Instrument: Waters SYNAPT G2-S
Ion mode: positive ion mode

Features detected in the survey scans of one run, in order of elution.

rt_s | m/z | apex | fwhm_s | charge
776 | 115.152 | 4.0e2 | 7 | -
776 | 180.101 | 2.9e2 | 6 | -
776 | 688.187 | 2.7e2 | 11 | -
778 | 473.128 | 4.4e2 | 19 | -
778 | 194.115 | 2.7e2 | 26 | -
779 | 330.094 | 4.8e2 | 28 | -
779 | 115.775 | 4.7e2 | 12 | -
779 | 114.068 | 3.8e2 | 10 | -
779 | 114.182 | 3.6e2 | 6 | -
779 | 190.104 | 2.5e2 | 12 | -
780 | 177.956 | 3.1e2 | 14 | -
781 | 388.388 | 3.6e2 | 18 | -
782 | 275.102 | 5.2e2 | 34 | -
782 | 316.081 | 3.7e2 | 18 | -
782 | 212.234 | 3.4e2 | 33 | -
783 | 666.576 | 5.0e2 | 16 | -
783 | 352.209 | 2.7e2 | 27 | -
784 | 213.070 | 5.3e2 | 35 | -
784 | 229.046 | 3.7e2 | 10 | -
785 | 182.666 | 3.3e2 | 7 | -
785 | 230.244 | 2.9e2 | 17 | -
786 | 762.203 | 3.7e2 | 10 | -
786 | 115.700 | 2.6e2 | 14 | -
787 | 115.357 | 3.6e2 | 8 | -
787 | 182.188 | 3.6e2 | 10 | -
787 | 127.073 | 2.9e2 | 9 | -
787 | 517.161 | 2.9e2 | 11 | -
788 | 113.972 | 4.1e2 | 8 | -
788 | 302.099 | 3.9e2 | 32 | -
789 | 115.793 | 4.1e2 | 6 | -
789 | 326.373 | 3.4e2 | 11 | -
790 | 376.096 | 4.3e2 | 31 | -
792 | 331.057 | 5.3e2 | 26 | -
792 | 447.132 | 4.1e2 | 10 | -
792 | 240.230 | 3.7e2 | 7 | -
792 | 154.084 | 3.7e2 | 37 | -
792 | 457.154 | 3.5e2 | 39 | -
792 | 344.110 | 3.3e2 | 17 | -
792 | 526.422 | 2.8e2 | 8 | -
792 | 695.618 | 2.4e2 | 8 | -
793 | 573.186 | 3.9e2 | 31 | -
794 | 194.151 | 4.1e2 | 8 | -
794 | 403.094 | 2.8e2 | 30 | -
795 | 762.212 | 3.8e2 | 11 | -
795 | 189.084 | 3.0e2 | 13 | -
796 | 360.083 | 2.5e2 | 9 | -
797 | 659.224 | 2.7e2 | 15 | -
798 | 643.251 | 2.4e2 | 8 | -
799 | 310.164 | 4.4e2 | 27 | -
799 | 305.041 | 4.2e2 | 52 | -
800 | 316.081 | 4.7e2 | 15 | -
800 | 360.122 | 3.4e2 | 14 | -
800 | 114.066 | 2.9e2 | 7 | -
801 | 171.147 | 3.7e2 | 11 | -
802 | 182.188 | 4.1e2 | 50 | -
802 | 228.086 | 3.5e2 | 24 | -
805 | 295.127 | 4.0e2 | 51 | -
808 | 666.573 | 4.2e2 | 8 | -
808 | 122.081 | 2.4e2 | 7 | -
809 | 762.205 | 4.1e2 | 18 | -
809 | 659.222 | 2.5e2 | 31 | -
810 | 517.165 | 2.9e2 | 37 | -
810 | 258.276 | 2.3e2 | 10 | -
811 | 118.084 | 5.0e2 | 6 | -
812 | 115.652 | 3.6e2 | 11 | -
812 | 729.283 | 3.2e2 | 6 | -
812 | 189.086 | 3.0e2 | 11 | -
813 | 350.106 | 4.5e2 | 39 | -
813 | 557.215 | 2.8e2 | 5 | -
814 | 447.130 | 2.2e2 | 5 | -
815 | 194.152 | 2.5e2 | 15 | -
816 | 360.122 | 4.8e2 | 27 | -
817 | 294.169 | 4.3e2 | 39 | -
818 | 376.095 | 5.0e2 | 24 | -
818 | 350.103 | 2.8e2 | 9 | -
819 | 573.185 | 3.7e2 | 24 | -
820 | 355.065 | 3.8e2 | 12 | -
820 | 387.094 | 2.1e2 | 10 | -
821 | 376.352 | 2.1e2 | 30 | -
823 | 526.424 | 2.7e2 | 16 | -
824 | 557.213 | 4.1e2 | 14 | -
824 | 723.652 | 4.1e2 | 11 | -
824 | 302.099 | 4.0e2 | 13 | -
824 | 194.115 | 4.0e2 | 11 | -
824 | 116.068 | 3.1e2 | 6 | -
824 | 254.100 | 2.2e2 | 18 | -
825 | 189.084 | 3.7e2 | 8 | -
825 | 346.305 | 3.2e2 | 23 | -
825 | 330.093 | 3.0e2 | 21 | -
825 | 118.085 | 2.6e2 | 14 | -
825 | 393.242 | 2.4e2 | 9 | -
826 | 835.237 | 4.8e2 | 11 | -
826 | 212.234 | 3.7e2 | 19 | -
826 | 186.055 | 3.3e2 | 27 | -
826 | 164.089 | 2.8e2 | 12 | -
826 | 328.352 | 2.6e2 | 19 | -
826 | 386.144 | 2.6e2 | 17 | -
826 | 230.092 | 2.5e2 | 11 | -
827 | 346.066 | 4.7e2 | 11 | -
827 | 228.087 | 3.8e2 | 31 | -
827 | 695.620 | 3.7e2 | 23 | -
827 | 287.088 | 3.6e2 | 53 | -
827 | 212.237 | 3.5e2 | 11 | -
827 | 457.157 | 3.3e2 | 9 | -
827 | 344.108 | 3.2e2 | 30 | -
827 | 306.302 | 2.5e2 | 24 | -
827 | 112.049 | 2.2e2 | 14 | -
830 | 348.321 | 4.4e2 | 35 | -
830 | 304.057 | 4.4e2 | 70 | -
830 | 402.405 | 2.6e2 | 6 | -
831 | 689.186 | 3.6e2 | 16 | -
832 | 681.571 | 4.7e2 | 9 | -
832 | 305.040 | 4.6e2 | 24 | -
832 | 285.330 | 3.9e2 | 19 | -
832 | 229.046 | 3.1e2 | 12 | -
832 | 154.084 | 2.7e2 | 23 | -
832 | 377.093 | 2.6e2 | 16 | -
832 | 500.474 | 2.2e2 | 16 | -
833 | 752.639 | 3.8e2 | 14 | 1
833 | 352.211 | 3.6e2 | 11 | -
833 | 693.598 | 2.8e2 | 8 | -
833 | 402.119 | 2.4e2 | 19 | -
833 | 501.191 | 2.3e2 | 7 | -
833 | 544.167 | 2.1e2 | 12 | -
833 | 387.093 | 2.1e2 | 13 | -
835 | 104.069 | 3.0e2 | 11 | -
835 | 693.606 | 2.9e2 | 12 | -
835 | 122.080 | 2.4e2 | 23 | -
836 | 318.073 | 3.2e2 | 25 | -
836 | 111.090 | 2.6e2 | 24 | -
837 | 350.106 | 4.2e2 | 26 | -
837 | 229.048 | 3.2e2 | 7 | -
837 | 707.117 | 2.2e2 | 21 | -
838 | 705.124 | 2.7e2 | 19 | -
838 | 414.164 | 2.7e2 | 14 | -
838 | 234.178 | 2.6e2 | 26 | -
838 | 170.127 | 2.3e2 | 21 | -
838 | 778.631 | 2.3e2 | 8 | -
839 | 316.081 | 4.0e2 | 12 | -
839 | 487.153 | 2.8e2 | 9 | -
839 | 744.551 | 2.5e2 | 27 | -
839 | 308.181 | 2.4e2 | 12 | -
839 | 322.343 | 2.2e2 | 14 | -
839 | 103.954 | 2.2e2 | 30 | -
840 | 838.237 | 3.8e2 | 12 | -
840 | 394.434 | 2.9e2 | 5 | -
840 | 550.625 | 2.4e2 | 10 | -
840 | 335.332 | 2.2e2 | 12 | -
840 | 765.206 | 2.1e2 | 13 | -
841 | 752.618 | 4.4e2 | 7 | -
841 | 528.505 | 3.3e2 | 14 | -
841 | 739.609 | 3.1e2 | 8 | -
841 | 780.129 | 3.1e2 | 9 | -
841 | 727.563 | 2.5e2 | 8 | -
842 | 780.141 | 5.0e2 | 11 | -
843 | 766.511 | 5.5e2 | 17 | -
843 | 283.043 | 3.6e2 | 12 | -
843 | 124.085 | 3.6e2 | 40 | -
843 | 782.136 | 3.0e2 | 17 | -
843 | 785.610 | 2.3e2 | 13 | -
843 | 290.071 | 2.3e2 | 24 | -
844 | 692.588 | 4.1e2 | 7 | -
844 | 474.996 | 3.1e2 | 6 | -
844 | 767.526 | 3.0e2 | 10 | -
845 | 366.403 | 3.4e2 | 41 | -
845 | 415.147 | 2.5e2 | 18 | -
847 | 423.469 | 2.3e2 | 26 | -
848 | 727.556 | 5.4e2 | 30 | 1
848 | 503.096 | 4.5e2 | 6 | -
848 | 744.581 | 4.4e2 | 12 | -
848 | 750.537 | 3.2e2 | 10 | -
848 | 577.117 | 3.0e2 | 22 | -
848 | 818.215 | 2.4e2 | 9 | 1
849 | 357.067 | 4.6e2 | 6 | -
849 | 368.419 | 3.6e2 | 12 | -
849 | 346.068 | 2.3e2 | 14 | -
850 | 328.957 | 2.8e2 | 9 | -
851 | 212.233 | 2.7e2 | 8 | -
851 | 728.570 | 2.4e2 | 9 | -
851 | 766.635 | 2.3e2 | 10 | -
851 | 787.615 | 2.2e2 | 12 | -
852 | 738.608 | 4.9e2 | 14 | -
852 | 324.982 | 4.2e2 | 46 | -
852 | 600.458 | 2.5e2 | 20 | -
853 | 199.177 | 2.5e2 | 17 | -
853 | 745.583 | 2.3e2 | 15 | -
854 | 182.188 | 3.8e2 | 14 | -
854 | 401.977 | 2.7e2 | 37 | -
854 | 282.091 | 2.4e2 | 15 | -
854 | 376.352 | 2.2e2 | 10 | -
855 | 430.084 | 4.7e2 | 16 | -
855 | 283.045 | 3.6e2 | 54 | -
856 | 343.011 | 4.2e2 | 17 | -
856 | 416.034 | 4.1e2 | 7 | -
856 | 223.060 | 3.9e2 | 17 | -
856 | 385.138 | 3.4e2 | 8 | -
856 | 788.607 | 2.8e2 | 12 | -
856 | 761.595 | 2.3e2 | 12 | -
856 | 760.578 | 2.2e2 | 29 | -
857 | 288.086 | 3.9e2 | 9 | -
857 | 693.596 | 3.5e2 | 12 | -
857 | 786.600 | 3.4e2 | 20 | -
857 | 813.619 | 2.6e2 | 18 | -
857 | 563.065 | 2.1e2 | 19 | -
859 | 738.616 | 5.0e2 | 27 | -
859 | 538.156 | 4.1e2 | 24 | -
859 | 357.008 | 4.0e2 | 11 | -
859 | 297.042 | 3.6e2 | 40 | -
859 | 286.986 | 3.2e2 | 10 | -
859 | 490.049 | 3.0e2 | 14 | -
859 | 766.682 | 2.8e2 | 19 | -
859 | 217.102 | 2.4e2 | 16 | -
859 | 446.133 | 2.2e2 | 12 | -
860 | 417.028 | 4.2e2 | 6 | -
860 | 778.647 | 3.6e2 | 14 | -
860 | 278.098 | 2.5e2 | 13 | -
860 | 210.987 | 2.3e2 | 11 | -
860 | 705.127 | 2.3e2 | 13 | -
861 | 209.008 | 4.3e2 | 20 | -
861 | 543.561 | 3.6e2 | 21 | -
861 | 822.751 | 3.2e2 | 6 | -
861 | 240.229 | 2.9e2 | 9 | -
861 | 801.614 | 2.9e2 | 5 | -
861 | 754.682 | 2.4e2 | 30 | -
861 | 783.715 | 2.1e2 | 20 | -
862 | 806.710 | 5.4e2 | 16 | 1
862 | 787.605 | 3.2e2 | 12 | -
862 | 823.739 | 2.9e2 | 8 | -
862 | 745.550 | 2.3e2 | 12 | -
862 | 248.056 | 2.2e2 | 26 | -
862 | 290.011 | 2.1e2 | 34 | -
863 | 431.080 | 3.3e2 | 38 | -
863 | 707.126 | 2.7e2 | 16 | -
864 | 782.710 | 4.4e2 | 19 | -
864 | 768.705 | 4.2e2 | 5 | 1
864 | 348.321 | 2.8e2 | 8 | -
864 | 818.713 | 2.7e2 | 14 | -
864 | 814.632 | 2.2e2 | 9 | -
864 | 424.196 | 2.2e2 | 14 | -
865 | 780.695 | 4.2e2 | 14 | -
865 | 768.698 | 4.0e2 | 14 | 1
865 | 799.243 | 3.8e2 | 8 | -
865 | 846.741 | 3.8e2 | 10 | -
865 | 549.479 | 3.5e2 | 20 | -
865 | 809.738 | 3.2e2 | 13 | -
865 | 804.650 | 2.7e2 | 6 | -
865 | 828.643 | 2.5e2 | 20 | -
865 | 327.963 | 2.5e2 | 9 | -
865 | 723.651 | 2.1e2 | 13 | -
865 | 793.694 | 2.1e2 | 8 | -
866 | 801.622 | 5.2e2 | 5 | 1
866 | 335.338 | 4.0e2 | 6 | -
866 | 809.728 | 3.8e2 | 27 | -
866 | 794.722 | 3.4e2 | 6 | -
866 | 371.096 | 2.7e2 | 40 | -
866 | 556.434 | 2.6e2 | 36 | -
866 | 331.059 | 2.3e2 | 7 | -
866 | 199.178 | 2.2e2 | 14 | -
867 | 829.646 | 4.4e2 | 7 | -
867 | 816.635 | 3.6e2 | 17 | 1
867 | 291.990 | 3.3e2 | 37 | -
867 | 803.635 | 3.0e2 | 12 | -
868 | 795.717 | 4.6e2 | 22 | -
868 | 815.641 | 4.4e2 | 14 | -
868 | 829.659 | 4.2e2 | 29 | 1
868 | 789.625 | 3.0e2 | 23 | -
868 | 845.689 | 2.9e2 | 11 | -
868 | 728.554 | 2.7e2 | 10 | -
868 | 283.040 | 2.5e2 | 9 | -
868 | 813.626 | 2.3e2 | 12 | -
869 | 343.987 | 3.6e2 | 50 | -
869 | 835.745 | 3.5e2 | 23 | -
869 | 324.979 | 2.8e2 | 14 | -
869 | 537.478 | 2.5e2 | 27 | -
869 | 811.754 | 2.5e2 | 14 | -
869 | 509.445 | 2.5e2 | 11 | -
870 | 836.759 | 5.3e2 | 19 | -
870 | 792.695 | 3.1e2 | 25 | -
870 | 668.607 | 3.1e2 | 13 | -
870 | 807.716 | 2.6e2 | 13 | -
870 | 799.667 | 2.2e2 | 13 | -
871 | 765.513 | 4.7e2 | 12 | -
871 | 849.766 | 4.5e2 | 8 | -
871 | 815.595 | 3.3e2 | 36 | -
871 | 800.592 | 3.2e2 | 10 | -
871 | 845.675 | 3.0e2 | 12 | -
871 | 265.017 | 2.6e2 | 20 | -
871 | 801.579 | 2.5e2 | 12 | -
871 | 282.087 | 2.5e2 | 13 | -
871 | 403.094 | 2.4e2 | 11 | -
871 | 847.750 | 2.2e2 | 8 | -
873 | 831.669 | 5.4e2 | 23 | -
873 | 827.637 | 4.2e2 | 14 | -
873 | 815.637 | 3.4e2 | 25 | -
873 | 842.659 | 3.1e2 | 24 | -
873 | 803.645 | 3.0e2 | 19 | -
873 | 830.650 | 2.3e2 | 21 | -
874 | 682.572 | 4.6e2 | 30 | -
874 | 800.614 | 4.6e2 | 14 | 1
874 | 765.630 | 4.2e2 | 29 | -
874 | 302.099 | 3.2e2 | 10 | -
874 | 768.690 | 3.0e2 | 28 | -
874 | 502.488 | 2.7e2 | 12 | -
874 | 708.585 | 2.4e2 | 54 | -
874 | 842.619 | 2.3e2 | 20 | -
874 | 782.142 | 2.2e2 | 10 | -
874 | 474.457 | 2.2e2 | 11 | -
875 | 834.743 | 5.1e2 | 19 | -
875 | 689.194 | 4.3e2 | 7 | -
875 | 841.713 | 2.4e2 | 18 | -
876 | 811.746 | 5.1e2 | 15 | -
876 | 845.685 | 4.5e2 | 12 | 1
876 | 823.745 | 4.4e2 | 22 | -
876 | 744.546 | 4.2e2 | 22 | -
876 | 603.521 | 3.7e2 | 10 | -
876 | 774.559 | 3.3e2 | 10 | -
876 | 393.242 | 2.3e2 | 14 | -
876 | 577.509 | 2.2e2 | 33 | -
877 | 841.652 | 4.4e2 | 16 | -
877 | 801.623 | 3.4e2 | 7 | -
877 | 603.526 | 3.3e2 | 27 | 1
877 | 520.131 | 2.7e2 | 7 | -
877 | 827.697 | 2.5e2 | 23 | -
877 | 789.625 | 2.3e2 | 20 | -
877 | 787.602 | 2.3e2 | 9 | -
877 | 614.468 | 2.2e2 | 5 | -
877 | 312.357 | 2.1e2 | 8 | -
878 | 439.161 | 5.2e2 | 7 | 1
878 | 570.449 | 4.3e2 | 5 | -
878 | 800.576 | 4.0e2 | 31 | -
878 | 677.572 | 3.3e2 | 37 | -
878 | 551.496 | 3.2e2 | 18 | -
878 | 663.443 | 2.2e2 | 25 | -
879 | 832.674 | 4.5e2 | 11 | -
879 | 820.730 | 4.0e2 | 9 | -
879 | 512.407 | 3.2e2 | 30 | -
879 | 242.280 | 2.4e2 | 25 | -
880 | 523.464 | 3.6e2 | 34 | -
880 | 505.099 | 2.9e2 | 23 | -
880 | 801.679 | 2.7e2 | 20 | 1
880 | 473.127 | 2.4e2 | 19 | -
880 | 348.317 | 2.4e2 | 7 | -
881 | 706.608 | 2.7e2 | 36 | -
881 | 308.020 | 2.6e2 | 8 | -
881 | 318.074 | 2.4e2 | 15 | -
881 | 489.043 | 2.3e2 | 7 | -
882 | 692.584 | 5.2e2 | 10 | -
882 | 342.016 | 3.5e2 | 8 | -
882 | 217.101 | 2.9e2 | 14 | -
882 | 690.188 | 2.4e2 | 9 | -
882 | 600.457 | 2.3e2 | 37 | -
883 | 779.137 | 5.4e2 | 6 | -
883 | 389.392 | 3.2e2 | 34 | -
883 | 356.365 | 2.7e2 | 9 | -
883 | 825.754 | 2.7e2 | 8 | -
884 | 705.602 | 4.7e2 | 45 | -
884 | 836.756 | 4.4e2 | 30 | -
884 | 817.650 | 4.3e2 | 18 | -
884 | 797.734 | 3.7e2 | 6 | -
884 | 752.630 | 3.2e2 | 19 | -
885 | 503.104 | 4.9e2 | 9 | -
885 | 430.087 | 4.2e2 | 8 | -
885 | 551.492 | 3.3e2 | 34 | -
885 | 391.203 | 2.5e2 | 7 | -
885 | 431.077 | 2.3e2 | 11 | -
885 | 843.685 | 2.2e2 | 7 | -
887 | 796.724 | 3.0e2 | 32 | -
887 | 710.190 | 2.3e2 | 16 | -
887 | 468.382 | 2.1e2 | 9 | -
889 | 818.657 | 3.8e2 | 28 | -
889 | 577.117 | 3.5e2 | 44 | -
889 | 695.620 | 3.0e2 | 24 | -
889 | 346.304 | 3.0e2 | 10 | -
889 | 839.778 | 2.4e2 | 25 | -
889 | 209.162 | 2.2e2 | 12 | -
890 | 792.660 | 5.3e2 | 13 | -
890 | 834.736 | 2.9e2 | 23 | -
890 | 725.514 | 2.2e2 | 23 | -
890 | 659.473 | 2.2e2 | 8 | -
891 | 824.759 | 5.4e2 | 29 | -
891 | 516.535 | 4.3e2 | 8 | -
891 | 132.100 | 4.3e2 | 12 | -
891 | 849.760 | 3.9e2 | 10 | -
891 | 332.302 | 3.1e2 | 19 | -
891 | 505.095 | 2.9e2 | 12 | -
891 | 474.458 | 2.8e2 | 30 | -
891 | 815.600 | 2.8e2 | 17 | -
891 | 832.669 | 2.7e2 | 20 | -
892 | 707.120 | 4.2e2 | 20 | -
892 | 693.594 | 4.2e2 | 37 | -
892 | 838.771 | 3.7e2 | 21 | -
892 | 295.125 | 3.6e2 | 9 | -
892 | 327.960 | 3.4e2 | 10 | -
892 | 667.551 | 3.2e2 | 31 | -
892 | 800.606 | 3.2e2 | 16 | -
892 | 801.241 | 3.0e2 | 44 | -
892 | 373.181 | 2.8e2 | 46 | -
892 | 167.152 | 2.8e2 | 7 | -
892 | 786.600 | 2.4e2 | 28 | -
892 | 308.020 | 2.1e2 | 30 | -
